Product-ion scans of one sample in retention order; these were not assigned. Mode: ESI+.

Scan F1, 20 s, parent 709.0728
data <- data.frame(mass = c(656.0269, 497.0295, 495.0329, 444.0283, 442.0320, 391.0286, 389.0321, 338.0296, 336.0328, 285.0288, 283.0320, 179.0292, 177.0323),
  rel_int = c(3, 14, 6, 29, 17, 9, 7, 85, 100, 11, 16, 6, 19))

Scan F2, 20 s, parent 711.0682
data <- data.frame(mass = c(711.0692, 658.0659, 605.0635, 552.0601, 499.0575, 497.0602, 495.0631, 446.0541, 444.0573, 442.0594, 393.0506, 391.0533, 389.0567, 340.0478, 338.0510, 336.0537, 287.0438, 285.0467, 283.0497, 179.0402, 177.0432),
  rel_int = c(14, 4, 3, 2, 18, 19, 3, 26, 38, 10, 7, 15, 5, 33, 100, 50, 4, 16, 12, 9, 13))

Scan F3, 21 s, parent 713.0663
data <- data.frame(mass = c(713.0656, 660.0628, 607.0590, 605.0635, 552.0593, 551.0640, 501.0529, 499.0566, 497.0592, 448.0511, 446.0536, 444.0565, 442.0584, 395.0482, 393.0509, 391.0533, 389.0573, 342.0446, 340.0478, 338.0508, 336.0528, 287.0432, 285.0467, 283.0495, 181.0376, 179.0401, 177.0427),
  rel_int = c(21, 6, 3, 2, 3, 2, 15, 25, 9, 18, 44, 24, 3, 4, 14, 12, 3, 15, 81, 100, 39, 10, 19, 9, 3, 15, 15))

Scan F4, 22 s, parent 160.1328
data <- data.frame(mass = c(160.1317, 156.0408, 144.0426, 117.0575, 115.0546, 55.0574),
  rel_int = c(77, 100, 11, 8, 2, 10))

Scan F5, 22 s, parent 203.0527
data <- data.frame(mass = c(203.0523, 162.1205, 120.9664, 104.9970, 104.9930, 96.9221),
  rel_int = c(37, 5, 100, 6, 6, 3))

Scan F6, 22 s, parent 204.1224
data <- data.frame(mass = c(204.1203, 162.9515, 145.0513, 121.9694, 120.9631, 85.0294, 80.9501, 60.0835),
  rel_int = c(100, 23, 21, 20, 3, 67, 33, 9))

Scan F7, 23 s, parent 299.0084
data <- data.frame(mass = c(216.9322, 203.0501, 202.9683, 201.0689, 178.9767, 166.9499, 147.0701, 135.0785, 135.0025, 134.9793, 130.9377, 118.8851, 116.8930),
  rel_int = c(6, 20, 10, 6, 5, 11, 5, 9, 100, 7, 9, 11, 4))

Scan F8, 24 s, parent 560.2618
data <- data.frame(mass = c(560.2570, 558.4487, 554.8599, 554.2541, 546.9461, 538.2804, 536.2463, 520.2838, 518.2323, 502.2560, 500.2193, 484.2420, 472.8678, 462.2685, 456.8833, 440.9146, 429.2419, 411.2369, 316.9200, 300.9458, 292.8748, 276.8983, 222.9892, 218.9426, 193.9962, 163.9768, 136.9402, 114.8947),
  rel_int = c(100, 2, 4, 74, 2, 10, 15, 2, 13, 5, 5, 2, 2, 3, 5, 2, 6, 4, 3, 4, 10, 4, 2, 2, 2, 2, 6, 2))

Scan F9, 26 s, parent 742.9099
data <- data.frame(mass = c(742.9130, 660.8909, 644.9286, 637.3917, 637.0184, 636.8538, 628.9498, 628.7964, 610.8549, 578.9032, 562.9288, 546.9494, 538.8818, 480.9258, 464.9523, 456.8873, 448.9856, 398.9171, 316.9383, 316.9206, 300.9454, 292.8749, 284.9731, 276.9016, 234.9157, 218.9430, 202.9684, 136.9395),
  rel_int = c(100, 11, 30, 12, 13, 30, 22, 15, 16, 34, 85, 27, 22, 45, 32, 21, 14, 22, 11, 44, 82, 43, 20, 20, 16, 47, 11, 37))

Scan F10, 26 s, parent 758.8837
data <- data.frame(mass = c(758.8745, 742.9072, 660.9047, 644.9280, 637.3893, 636.8718, 628.9576, 594.8771, 578.9016, 562.9335, 546.9487, 538.8812, 530.9819, 512.8979, 496.8990, 480.9272, 472.8488, 464.9517, 414.9016, 398.9228, 382.9490, 316.9198, 300.9458, 292.8781, 284.9708, 234.9168, 218.9420, 136.9397),
  rel_int = c(69, 94, 29, 22, 8, 10, 10, 20, 88, 90, 17, 14, 21, 12, 36, 83, 9, 31, 11, 31, 25, 95, 100, 23, 31, 19, 55, 36))

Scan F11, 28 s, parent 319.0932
data <- data.frame(mass = c(319.0945, 317.1595, 317.1385, 317.0854, 317.0472, 316.9185, 300.9482, 274.9075, 256.9781, 241.0339, 237.0287, 236.9483, 236.9138, 234.9157, 220.9395, 218.9430, 218.2479, 176.9298, 176.8740, 160.9040, 138.9375, 136.9397, 94.9316),
  rel_int = c(100, 3, 4, 3, 6, 4, 1, 2, 3, 1, 1, 1, 3, 2, 3, 11, 1, 2, 4, 1, 16, 14, 3))

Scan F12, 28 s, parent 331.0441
data <- data.frame(mass = c(331.0448, 319.2088, 319.1357, 319.0931, 317.1005, 316.9160, 305.0645, 300.9434, 287.0565, 274.9127, 271.1576, 269.0442, 249.0402, 243.0643, 225.0550, 220.9412, 218.9434, 217.0850, 217.0527, 199.0743, 182.0305, 166.9491, 164.0187, 150.9750, 142.0162, 138.9375, 136.9401, 56.9678),
  rel_int = c(54, 5, 4, 100, 6, 5, 22, 4, 21, 4, 2, 4, 2, 13, 7, 6, 5, 3, 2, 4, 3, 10, 4, 3, 2, 2, 2, 4))

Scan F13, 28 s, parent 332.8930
data <- data.frame(mass = c(332.8948, 331.2106, 331.1637, 331.1469, 331.1272, 331.1049, 331.0733, 331.0442, 319.0945, 319.0702, 311.0923, 305.0679, 287.0613, 287.0495, 269.0456, 261.0999, 261.0691, 243.0634, 234.9145, 231.0624, 225.0511, 219.0696, 218.9355, 217.0933, 182.0328, 171.0484, 166.9473, 136.9400),
  rel_int = c(3, 53, 8, 26, 8, 3, 16, 65, 66, 5, 3, 30, 7, 20, 3, 4, 10, 27, 37, 4, 4, 5, 4, 8, 5, 4, 7, 100))

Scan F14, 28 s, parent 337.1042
data <- data.frame(mass = c(337.1031, 333.1825, 333.1637, 333.1132, 333.0609, 332.8935, 331.2050, 331.1931, 331.1492, 331.0655, 331.0420, 319.1023, 319.0910, 315.1306, 309.0556, 305.0681, 287.0529, 279.0534, 261.0749, 236.9125, 234.9147, 190.0391, 176.8719, 151.8294, 140.9368, 138.9372, 136.9406),
  rel_int = c(100, 2, 11, 4, 12, 6, 5, 9, 4, 5, 28, 4, 20, 5, 1, 9, 6, 6, 3, 2, 15, 2, 4, 1, 1, 5, 9))

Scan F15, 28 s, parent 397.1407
data <- data.frame(mass = c(397.1411, 383.3301, 383.1823, 383.1624, 383.0998, 382.9647, 382.9501, 362.2727, 344.2647, 337.1819, 337.0999, 337.0485, 336.9137, 331.2113, 326.2549, 319.1162, 319.0868, 300.9434, 284.9713, 218.9410, 205.1338, 202.9707, 176.8732, 173.1303, 161.1614, 160.0747, 150.9755, 136.9412),
  rel_int = c(100, 5, 2, 2, 7, 2, 2, 4, 4, 4, 19, 4, 3, 5, 2, 2, 5, 17, 14, 16, 2, 5, 3, 2, 2, 2, 2, 15))

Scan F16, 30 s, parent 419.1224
data <- data.frame(mass = c(419.1222, 409.1628, 407.8501, 404.2085, 387.1802),
  rel_int = c(28, 100, 3, 2, 19))

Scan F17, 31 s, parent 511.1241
data <- data.frame(mass = c(511.1260, 469.1569, 453.1675),
  rel_int = c(45, 17, 100))

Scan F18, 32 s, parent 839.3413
data <- data.frame(mass = c(839.3392, 453.1674, 425.1364),
  rel_int = c(14, 100, 58))

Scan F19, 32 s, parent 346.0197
data <- data.frame(mass = c(346.0197, 328.0121, 320.0419, 302.0304, 285.9987, 276.0514, 264.2462, 263.9737, 262.9812, 261.1097, 260.0179, 258.0353, 244.1324, 212.0355, 175.0091, 172.9867, 171.0086, 170.0281, 156.0069, 144.9906, 143.0092, 142.9771, 141.1008, 140.9979, 126.9843, 115.1206, 114.9824, 72.0825),
  rel_int = c(100, 4, 8, 33, 6, 5, 2, 5, 2, 63, 2, 5, 5, 5, 4, 3, 3, 2, 4, 3, 2, 3, 3, 3, 2, 9, 2, 3))

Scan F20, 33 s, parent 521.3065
data <- data.frame(mass = c(521.3073, 473.3247, 473.2631, 453.1651, 439.1990, 437.1920),
  rel_int = c(100, 1, 63, 2, 8, 15))

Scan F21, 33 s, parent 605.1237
data <- data.frame(mass = c(605.1235, 521.3079, 473.2658, 459.1769, 453.1670, 439.1995, 437.1933, 425.1365),
  rel_int = c(52, 100, 15, 2, 7, 10, 7, 4))

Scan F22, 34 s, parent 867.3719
data <- data.frame(mass = c(867.3682, 455.0572, 454.8805, 454.7216, 454.5554, 454.4104, 454.3809, 454.2442, 454.0580, 453.1659, 451.7226),
  rel_int = c(25, 7, 10, 14, 22, 8, 8, 7, 13, 100, 4))

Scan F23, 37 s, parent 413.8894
data <- data.frame(mass = c(397.2280, 397.2005, 362.2823, 344.2775, 344.2610, 263.0919, 209.0759, 147.0775, 143.0734, 119.0861),
  rel_int = c(3, 100, 6, 16, 9, 3, 5, 2, 4, 57))

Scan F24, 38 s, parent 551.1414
data <- data.frame(mass = c(551.1419, 516.3297, 453.1661, 417.2191, 415.2111),
  rel_int = c(5, 22, 100, 5, 2))

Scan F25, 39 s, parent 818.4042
data <- data.frame(mass = c(551.3192, 551.1390, 516.3276, 453.1670, 432.2361, 415.2109, 404.2643, 404.2056, 387.1815, 281.1356, 135.0806, 119.0852),
  rel_int = c(12, 7, 5, 84, 53, 100, 2, 8, 20, 6, 5, 14))

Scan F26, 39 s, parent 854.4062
data <- data.frame(mass = c(854.4072, 837.3969, 818.4105, 551.3240, 453.1640, 440.2010, 439.1981, 438.1944, 437.1926, 432.2354, 415.2101, 404.2062, 387.1861, 281.1388),
  rel_int = c(73, 14, 11, 3, 8, 48, 97, 100, 51, 16, 41, 3, 10, 2))

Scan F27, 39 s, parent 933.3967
data <- data.frame(mass = c(933.4023, 873.3641, 854.4041, 837.3958, 519.1939, 459.1740, 453.1652, 440.1998, 439.1983, 438.1950, 437.1920, 415.2104),
  rel_int = c(20, 11, 47, 7, 44, 6, 4, 33, 67, 71, 100, 6))

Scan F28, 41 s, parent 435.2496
data <- data.frame(mass = c(435.2472, 418.2182, 417.2164, 415.2105, 284.1466, 283.1433, 282.1414, 281.1378, 229.0022, 147.0640, 137.0859, 136.0837, 135.0805, 133.0650, 129.0543, 121.0917, 120.0888, 119.0856, 117.0689, 107.0854),
  rel_int = c(16, 100, 4, 12, 4, 5, 2, 4, 3, 2, 6, 12, 44, 3, 3, 8, 31, 67, 3, 3))

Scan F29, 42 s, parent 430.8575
data <- data.frame(mass = c(415.2123, 414.1981, 414.1763, 413.2101, 413.1894, 396.1889, 395.3062, 395.2965, 395.1826, 367.3003, 337.2553, 297.1316, 281.1379, 280.1220, 279.1182, 269.1909, 264.1290, 262.1242, 157.0997, 151.0752, 147.1140, 145.1026, 135.1189, 135.0806, 134.0686, 133.0645, 120.0900, 119.0859),
  rel_int = c(65, 27, 3, 4, 5, 5, 4, 7, 4, 17, 3, 56, 11, 6, 36, 9, 3, 3, 6, 8, 3, 3, 4, 28, 6, 100, 8, 48))

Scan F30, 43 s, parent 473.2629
data <- data.frame(mass = c(473.2651, 437.1942, 59.0627),
  rel_int = c(100, 71, 33))

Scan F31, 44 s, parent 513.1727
data <- data.frame(mass = c(513.1797, 489.1848, 473.2642, 471.1684, 453.1606, 437.1940, 415.2151, 379.1085, 337.0957, 307.0843, 277.0735, 269.0702, 253.0744, 251.0567, 119.0855, 99.0923),
  rel_int = c(100, 4, 99, 21, 21, 8, 3, 8, 4, 3, 3, 3, 2, 3, 2, 3))

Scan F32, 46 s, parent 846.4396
data <- data.frame(mass = c(846.4435, 432.2386, 415.2112, 281.1382, 135.0800, 119.0855),
  rel_int = c(12, 27, 100, 6, 3, 9))

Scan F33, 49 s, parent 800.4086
data <- data.frame(mass = c(800.4113, 432.2379, 415.2113, 386.2086, 369.1825, 313.1198, 281.1388, 135.0801, 119.0858),
  rel_int = c(17, 25, 100, 25, 55, 12, 6, 3, 10))

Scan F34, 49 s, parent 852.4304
data <- data.frame(mass = c(438.1982, 437.1936),
  rel_int = c(94, 100))

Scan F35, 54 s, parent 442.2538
data <- data.frame(mass = c(442.2591, 437.1926, 397.2008, 303.1224, 263.1278, 135.0803, 133.0645, 119.0854),
  rel_int = c(100, 88, 27, 2, 10, 5, 3, 32))

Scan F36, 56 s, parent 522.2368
data <- data.frame(mass = c(522.2372, 509.2095, 505.2197, 455.2544, 455.1676, 449.1486, 393.0857, 337.0237, 260.9914),
  rel_int = c(12, 2, 4, 4, 20, 100, 37, 10, 5))

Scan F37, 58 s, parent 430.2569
data <- data.frame(mass = c(430.2582, 413.1928, 407.1815, 407.1301, 385.1961, 279.1224, 251.1273, 133.0646, 119.0849, 88.1130),
  rel_int = c(31, 5, 83, 10, 9, 4, 67, 100, 3, 5))

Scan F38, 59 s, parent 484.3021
data <- data.frame(mass = c(484.3069, 467.3642, 467.3251, 467.2898, 467.1706, 439.2880, 439.2578, 439.2384, 439.1967, 439.1526, 439.1301, 425.1040, 413.3412, 403.3524, 327.2021, 283.1715, 263.1257, 261.1106, 251.1302, 133.0859, 133.0638, 101.0602, 100.1122, 88.1128, 88.0778),
  rel_int = c(100, 6, 2, 1, 2, 6, 2, 3, 56, 4, 3, 1, 2, 2, 9, 2, 2, 4, 2, 4, 1, 2, 2, 49, 4))

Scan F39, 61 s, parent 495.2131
data <- data.frame(mass = c(495.2135, 457.3255, 457.2922, 457.2531, 457.1667, 453.1667, 451.7148, 440.2645, 437.1973, 435.1593, 397.1961, 185.0762, 184.0723, 161.1332, 124.9995),
  rel_int = c(100, 2, 1, 9, 1, 42, 2, 1, 1, 4, 1, 5, 16, 2, 1))

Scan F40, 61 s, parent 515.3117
data <- data.frame(mass = c(515.3126, 495.3281, 495.2129, 478.3620, 453.1667, 435.1601, 185.0759, 184.0727, 119.0865, 101.1072, 59.0626),
  rel_int = c(100, 14, 82, 2, 8, 6, 3, 9, 2, 2, 25))

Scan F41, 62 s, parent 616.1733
data <- data.frame(mass = c(616.1773, 599.4331, 557.1647, 556.2682, 542.4244, 542.3234, 542.2084, 525.1829, 524.3120, 515.3685, 515.3095, 500.2411, 498.1527, 495.2192, 469.1207, 459.2798, 413.0582, 184.0731),
  rel_int = c(100, 1, 13, 1, 1, 13, 1, 4, 1, 1, 2, 1, 2, 1, 3, 1, 1, 2))

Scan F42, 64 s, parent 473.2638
data <- data.frame(mass = c(473.2651, 468.3078, 450.2975, 184.0738, 59.0626),
  rel_int = c(100, 98, 10, 22, 41))

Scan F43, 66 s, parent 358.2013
data <- data.frame(mass = c(358.2002, 341.1993, 341.1706, 341.0961, 313.1458, 292.9835, 285.1111, 283.1072, 247.0420, 229.0551, 227.0466, 205.0905, 195.0197, 173.1314, 165.0669, 149.0211, 120.0607, 59.0616),
  rel_int = c(33, 17, 22, 100, 4, 58, 12, 20, 7, 11, 33, 24, 10, 3, 14, 30, 5, 12))

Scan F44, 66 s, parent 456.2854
data <- data.frame(mass = c(456.2849, 358.2939, 358.2078, 358.1912, 341.0945, 339.1714, 335.0254, 313.1443, 305.1393, 292.9848, 285.1171, 283.1095, 247.0431, 227.0506, 196.9149, 165.0721, 156.1374, 119.0880, 98.0983, 88.1133, 60.0792, 60.0573, 59.0627),
  rel_int = c(100, 3, 11, 5, 25, 3, 6, 11, 3, 27, 3, 10, 1, 5, 4, 4, 38, 1, 1, 16, 1, 1, 18))

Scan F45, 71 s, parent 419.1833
data <- data.frame(mass = c(419.1836, 383.3438, 315.2916, 301.1402, 279.1555, 279.0874, 219.0425, 198.9894, 191.0715, 167.0375, 149.0233),
  rel_int = c(100, 2, 2, 99, 16, 3, 3, 3, 17, 6, 53))

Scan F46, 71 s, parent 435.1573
data <- data.frame(mass = c(419.2766, 419.1830, 301.1394, 291.9922, 279.1552, 279.0893),
  rel_int = c(16, 100, 27, 4, 19, 2))

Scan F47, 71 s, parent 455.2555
data <- data.frame(mass = c(455.2614, 442.3519, 442.2655, 438.2537, 435.1747, 435.1564, 425.3380, 425.3113, 419.1840, 397.2004, 301.1380, 263.1272, 263.1123, 207.1029, 157.1008, 149.1023, 133.0810, 133.0623, 59.0824, 59.0616),
  rel_int = c(10, 58, 33, 2, 15, 23, 7, 4, 14, 100, 8, 13, 6, 8, 7, 4, 5, 4, 4, 38))

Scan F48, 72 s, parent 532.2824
data <- data.frame(mass = c(532.2786, 526.2914, 473.2049, 385.2714),
  rel_int = c(34, 57, 8, 100))

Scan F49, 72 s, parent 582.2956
data <- data.frame(mass = c(582.2944, 569.3399, 551.3297, 523.2200, 185.0751, 184.0727, 162.9544, 124.9990),
  rel_int = c(89, 100, 16, 24, 11, 52, 3, 3))

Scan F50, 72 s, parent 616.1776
data <- data.frame(mass = c(616.1757, 606.2925, 582.2954, 569.3480, 557.1627, 547.2191, 523.2179),
  rel_int = c(69, 100, 20, 7, 7, 23, 5))

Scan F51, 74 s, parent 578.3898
data <- data.frame(mass = c(578.3925, 566.3292, 558.2974, 544.3398, 531.2632, 526.3370, 526.3196, 520.3404, 507.2495, 502.3343, 499.2227, 451.1623, 337.2734, 184.0732, 162.9563),
  rel_int = c(7, 11, 100, 26, 2, 8, 6, 75, 3, 5, 30, 2, 2, 49, 2))

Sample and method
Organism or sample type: Mus musculus
Preparation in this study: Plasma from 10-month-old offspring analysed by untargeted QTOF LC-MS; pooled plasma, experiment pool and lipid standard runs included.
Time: 10 months
Treatment: maternal Western diet plus BPA
Material: plasma
Data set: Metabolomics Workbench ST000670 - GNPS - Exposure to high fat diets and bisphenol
